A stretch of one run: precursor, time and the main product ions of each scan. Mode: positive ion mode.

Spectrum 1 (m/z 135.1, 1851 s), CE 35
88.0	11
89.0	100
93.0	3
107.0	6
116.9	14

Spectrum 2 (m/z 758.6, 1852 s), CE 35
547.1	8
670.6	9
672.5	9
712.3	10
713.5	10
714.4	100
715.2	7
723.5	7
736.3	7
739.8	8

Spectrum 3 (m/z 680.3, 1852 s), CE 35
556.2	77
557.2	44
609.4	3
616.2	10
621.4	3
622.5	2
647.5	21
648.2	100
661.6	5
662.5	6

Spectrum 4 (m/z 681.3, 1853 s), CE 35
556.2	35
557.3	100
558.3	7
616.2	1
617.1	2
647.5	9
648.2	45
649.1	70
649.9	1
662.3	2

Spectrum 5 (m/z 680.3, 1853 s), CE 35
555.2	3
556.2	68
557.3	42
615.5	2
616.3	3
635.5	2
647.5	29
648.2	100
661.6	3
662.2	5

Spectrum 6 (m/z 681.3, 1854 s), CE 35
329.9	2
557.2	31
558.3	94
559.3	4
617.9	6
645.6	5
649.4	19
650.2	100
663.5	8
664.5	6

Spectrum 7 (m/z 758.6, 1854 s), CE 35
496.6	7
502.7	7
589.3	15
599.5	6
681.4	10
712.7	11
714.4	100
721.4	6
722.6	10
740.5	30

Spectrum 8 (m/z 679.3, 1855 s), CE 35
477.0	3
555.2	36
556.3	83
575.2	3
615.2	7
635.2	6
646.5	23
647.1	100
660.4	4
661.2	9

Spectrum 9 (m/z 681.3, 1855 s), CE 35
555.3	3
556.4	42
557.3	100
558.3	6
616.2	1
617.2	3
647.5	14
648.3	53
649.2	67

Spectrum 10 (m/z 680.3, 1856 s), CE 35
555.1	2
556.3	78
557.4	35
615.9	6
630.1	3
635.9	2
647.6	22
648.3	100
661.5	4
662.3	8

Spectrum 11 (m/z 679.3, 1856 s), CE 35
394.1	2
537.5	4
555.2	32
556.2	64
615.2	3
617.5	2
635.4	2
647.1	100
660.4	2
661.4	12

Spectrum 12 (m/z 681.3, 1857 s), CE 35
557.2	17
558.2	85
559.3	4
616.8	2
618.2	9
638.2	4
650.1	100
659.2	1
663.5	4
664.2	6

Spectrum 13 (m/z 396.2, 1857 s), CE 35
127.1	3
145.0	9
231.1	14
249.0	100
266.1	1
337.4	3
351.0	1
377.3	7
378.1	3
378.8	38

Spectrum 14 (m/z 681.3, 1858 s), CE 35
556.2	35
557.2	100
558.3	6
616.1	2
617.2	3
647.3	7
648.1	46
649.1	71
662.4	1

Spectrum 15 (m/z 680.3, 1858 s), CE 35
555.6	8
556.3	51
557.3	33
616.4	4
621.3	2
636.3	4
638.3	3
648.1	100
661.5	5
662.4	6

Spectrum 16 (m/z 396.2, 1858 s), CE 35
127.1	2
145.0	6
231.1	17
248.9	100
266.0	3
337.3	3
377.3	7
378.1	5
378.8	40
387.0	2

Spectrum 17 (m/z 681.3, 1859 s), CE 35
557.2	30
558.2	100
618.1	5
621.2	5
638.1	7
640.4	22
649.6	44
650.4	80
663.4	12
664.3	10

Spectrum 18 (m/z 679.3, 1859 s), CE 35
477.2	24
537.3	9
555.2	42
556.2	71
591.4	7
615.0	7
635.1	7
646.5	17
647.1	100
661.5	24

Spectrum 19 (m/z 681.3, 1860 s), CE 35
477.3	2
555.7	8
556.3	32
557.2	100
558.2	7
617.2	3
647.2	8
648.3	64
649.2	65
650.1	2

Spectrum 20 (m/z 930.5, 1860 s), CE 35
457.3	73
503.3	58
566.5	30
567.2	47
602.9	50
613.1	34
646.4	99
649.0	100
664.3	58
912.3	37

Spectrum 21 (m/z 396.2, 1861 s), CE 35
127.1	3
144.9	8
231.1	15
248.9	100
266.1	3
337.2	4
351.2	3
377.6	15
378.3	16
379.0	33

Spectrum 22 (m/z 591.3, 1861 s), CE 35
383.4	27
504.8	19
533.2	16
537.0	30
546.3	18
547.4	56
555.2	26
559.3	19
572.8	100
573.5	63

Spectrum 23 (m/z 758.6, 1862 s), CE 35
281.2	13
429.1	11
518.7	7
547.0	7
564.8	8
596.3	14
713.8	17
714.5	100
726.2	7
740.4	34

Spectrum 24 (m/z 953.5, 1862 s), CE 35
435.4	12
453.3	22
567.2	4
579.2	16
597.1	59
611.2	11
615.1	15
754.5	6
755.2	100
773.1	22

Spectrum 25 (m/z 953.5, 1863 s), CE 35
452.7	17
454.0	51
472.3	20
580.3	12
597.6	52
598.4	74
616.3	20
755.2	50
756.2	100
773.6	20

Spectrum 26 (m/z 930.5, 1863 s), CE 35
457.2	48
503.0	49
567.0	56
603.3	34
613.1	47
625.9	36
646.3	100
647.3	43
781.1	49
912.5	60

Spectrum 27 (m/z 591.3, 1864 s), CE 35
325.5	11
383.3	14
394.7	21
505.3	12
517.2	17
537.1	25
547.3	60
555.2	44
573.1	100
574.6	11

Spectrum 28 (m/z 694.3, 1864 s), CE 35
217.1	7
253.1	5
345.2	5
447.1	7
464.5	5
465.2	12
483.1	17
501.0	100
662.4	9
675.6	5

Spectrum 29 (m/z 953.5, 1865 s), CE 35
435.3	11
453.3	21
567.2	4
579.2	15
597.1	57
611.3	10
615.2	13
755.2	100
773.0	17
790.8	5

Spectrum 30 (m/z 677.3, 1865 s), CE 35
217.2	13
235.2	18
500.7	19
501.3	40
522.4	13
539.4	15
553.2	45
554.2	100
645.2	22
659.3	26

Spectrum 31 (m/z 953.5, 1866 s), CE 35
453.4	22
454.4	32
580.4	25
596.5	14
597.4	29
598.3	38
612.3	24
755.0	39
756.1	100
774.3	13

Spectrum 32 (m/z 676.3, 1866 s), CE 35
234.1	18
482.0	33
500.1	87
538.2	31
552.4	25
553.4	100
554.3	67
643.5	25
657.4	25
658.4	49

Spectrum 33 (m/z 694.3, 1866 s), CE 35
217.2	8
253.1	11
464.7	9
465.3	9
483.2	21
501.1	100
570.0	9
571.2	11
662.2	25
676.3	18

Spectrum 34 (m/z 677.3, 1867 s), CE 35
216.2	13
217.2	19
234.0	14
235.1	16
251.9	17
253.1	16
483.2	13
500.2	88
501.2	100
554.2	10

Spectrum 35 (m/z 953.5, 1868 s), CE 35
407.4	8
435.3	25
453.3	26
579.1	17
597.2	73
611.3	13
615.1	14
755.2	100
772.9	13
909.4	5

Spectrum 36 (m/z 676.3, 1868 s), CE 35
216.2	37
252.0	22
499.7	23
500.3	91
552.3	48
553.2	100
554.2	61
644.1	35
657.7	41
658.5	45

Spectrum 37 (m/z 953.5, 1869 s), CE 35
453.4	37
454.3	38
580.5	22
597.1	21
598.0	45
611.5	14
612.4	17
615.0	19
755.5	48
756.3	100

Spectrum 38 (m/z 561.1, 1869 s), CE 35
257.2	5
285.1	7
295.1	64
313.1	100
315.3	18
355.2	7
517.4	4
524.9	4
542.7	5
543.3	27

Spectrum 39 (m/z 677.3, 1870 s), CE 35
216.1	14
217.2	19
234.1	15
235.1	18
252.0	16
253.0	13
483.2	14
500.1	89
501.1	100
658.5	11

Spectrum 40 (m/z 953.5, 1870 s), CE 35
435.4	19
453.3	35
545.4	10
579.2	25
597.3	43
611.4	10
615.2	9
755.3	100
791.1	9
865.2	10

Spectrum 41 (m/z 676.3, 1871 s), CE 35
234.2	44
317.1	24
500.1	100
506.3	33
553.3	79
554.2	39
631.5	26
643.8	37
644.4	33
658.3	57

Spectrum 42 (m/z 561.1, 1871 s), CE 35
257.1	6
285.2	5
295.1	53
313.1	100
315.2	13
355.1	12
421.3	3
497.4	2
517.3	4
543.2	26

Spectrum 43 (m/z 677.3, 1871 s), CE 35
440.6	15
499.4	17
501.2	16
553.7	15
555.0	65
632.5	32
634.2	33
646.2	100
660.3	70
661.6	14

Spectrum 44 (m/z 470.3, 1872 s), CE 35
231.0	15
247.7	5
248.9	27
303.3	17
304.0	22
309.1	3
327.1	26
345.1	15
362.1	16
362.9	100

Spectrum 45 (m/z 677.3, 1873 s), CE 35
252.2	20
411.5	22
501.0	83
553.6	29
554.4	84
632.3	20
633.3	28
645.3	100
658.9	81
659.6	21

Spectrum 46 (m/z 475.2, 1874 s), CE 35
213.1	7
214.1	11
272.2	3
287.2	100
289.2	3
343.2	23
373.3	8
387.3	13
401.2	8
417.3	72

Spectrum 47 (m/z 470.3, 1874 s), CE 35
231.0	21
248.4	10
249.0	23
303.2	17
304.0	24
327.0	25
345.0	19
362.2	23
362.9	100
363.9	5

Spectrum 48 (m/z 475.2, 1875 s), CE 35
213.0	8
214.1	11
272.2	3
287.1	100
289.2	3
343.2	24
373.2	9
387.4	13
401.3	7
417.3	76

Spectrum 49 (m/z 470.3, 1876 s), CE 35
231.0	19
247.9	5
249.0	27
303.2	10
303.9	22
327.1	25
345.1	17
362.2	16
362.9	100
363.9	4

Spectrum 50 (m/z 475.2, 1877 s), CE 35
213.1	8
214.0	11
272.2	3
287.1	100
289.1	3
343.2	23
373.3	9
387.2	16
401.3	7
417.3	73

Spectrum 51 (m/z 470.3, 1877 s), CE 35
230.9	15
232.1	12
249.0	26
250.0	13
304.2	22
305.0	14
328.1	32
346.1	12
362.8	41
363.9	100

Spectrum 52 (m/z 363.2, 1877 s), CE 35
115.0	70
139.1	23
231.1	23
249.0	76
251.2	26
305.1	52
317.1	34
327.1	55
344.5	39
345.2	100

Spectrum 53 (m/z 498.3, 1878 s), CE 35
236.9	12
247.9	16
285.8	19
292.1	35
303.1	17
303.9	100
309.3	14
310.2	52
314.3	10
410.2	25

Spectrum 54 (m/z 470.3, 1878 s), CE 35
231.1	20
248.0	6
249.0	29
303.2	16
304.0	21
309.3	5
327.0	26
345.0	17
362.2	21
362.9	100

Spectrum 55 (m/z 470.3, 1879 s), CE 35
230.9	21
249.1	26
250.0	15
304.0	24
304.9	23
327.2	19
328.2	25
346.1	17
362.9	53
364.0	100

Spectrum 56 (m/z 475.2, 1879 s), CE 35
213.1	8
214.1	12
272.2	3
287.2	100
289.2	3
343.2	23
373.2	9
387.2	14
401.3	6
417.3	71

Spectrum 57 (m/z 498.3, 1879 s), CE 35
236.9	12
247.9	29
249.0	16
292.1	41
294.8	12
303.3	48
304.0	100
309.3	22
310.2	64
410.2	29

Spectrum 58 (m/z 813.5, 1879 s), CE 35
381.3	11
421.4	34
439.3	79
457.3	92
579.3	12
597.4	32
614.7	11
615.4	100
633.1	26
650.7	8

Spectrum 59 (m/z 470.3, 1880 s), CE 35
231.0	20
247.8	5
249.0	26
303.3	18
304.0	20
327.0	28
345.1	15
362.1	15
362.9	100
363.9	5

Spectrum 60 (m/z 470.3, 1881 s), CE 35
231.0	16
232.0	17
249.0	25
250.0	21
304.0	24
305.0	20
328.1	33
346.0	22
363.0	61
364.0	100

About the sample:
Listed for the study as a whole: Medicago truncatula, blank sample
Acquired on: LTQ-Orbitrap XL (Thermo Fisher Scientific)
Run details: cultivar: Jemalong A17; tissue: shoot; treatment: 15N-labeled
Project: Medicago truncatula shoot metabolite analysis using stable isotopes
